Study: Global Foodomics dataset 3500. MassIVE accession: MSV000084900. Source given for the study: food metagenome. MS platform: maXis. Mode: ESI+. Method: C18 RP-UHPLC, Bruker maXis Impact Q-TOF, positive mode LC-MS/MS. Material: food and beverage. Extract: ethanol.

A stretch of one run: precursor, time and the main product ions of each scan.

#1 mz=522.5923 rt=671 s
strong (>30%): 522.5944
medium (5-30%): 520.5745
weak (<5%): 270.3122 381.3232

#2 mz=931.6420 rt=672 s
strong (>30%): 931.6333
medium (5-30%): 117.0907 737.4953
weak (<5%): 563.3741 621.4139 679.4468 795.5482 853.5828 928.6253

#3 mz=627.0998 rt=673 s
strong (>30%): 331.2087 409.2578 447.2927 563.3734 624.0274 625.3934

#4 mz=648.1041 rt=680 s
strong (>30%): 648.1047
medium (5-30%): 264.2674 337.1038 447.2888 496.3211

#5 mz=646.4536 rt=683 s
strong (>30%): 186.1210 264.2666 351.2203 380.7368 389.2478 409.2647 438.2874 447.2897 563.3806 621.4222

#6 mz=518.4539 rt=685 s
strong (>30%): 270.3099

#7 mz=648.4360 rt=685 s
strong (>30%): 648.4362
weak (<5%): 117.0913 264.2700 313.1975 342.2087 380.2449 389.2472 438.2837 439.3022 447.2938 467.3111 505.3355 563.3757 632.4246

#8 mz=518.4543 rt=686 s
strong (>30%): 207.1028

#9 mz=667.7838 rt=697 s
strong (>30%): 667.7819
medium (5-30%): 409.2631
weak (<5%): 117.0904 298.2721 380.2508 389.2497 409.7709 447.2968 651.7671

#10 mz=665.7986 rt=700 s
strong (>30%): 389.2511 409.2635 409.7706 438.2956 447.2898 481.3123 505.3253 621.4191 663.4651

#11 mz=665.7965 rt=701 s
strong (>30%): 351.2256 380.2473 389.2534 409.2615 438.2699 447.2964 467.2986 496.3309 525.3451 649.4156 651.7613 652.0973

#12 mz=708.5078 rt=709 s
strong (>30%): 495.2636 551.3263 552.3289 607.3875 608.3920 663.4513 664.4549
medium (5-30%): 439.1998 496.2675 553.3278 609.3916 665.4570
weak (<5%): 497.2637 708.5089

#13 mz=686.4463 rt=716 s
strong (>30%): 686.4465
medium (5-30%): 467.3030 510.8380

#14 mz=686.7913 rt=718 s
strong (>30%): 686.7943
medium (5-30%): 409.2686 447.2862 467.3076 683.4341
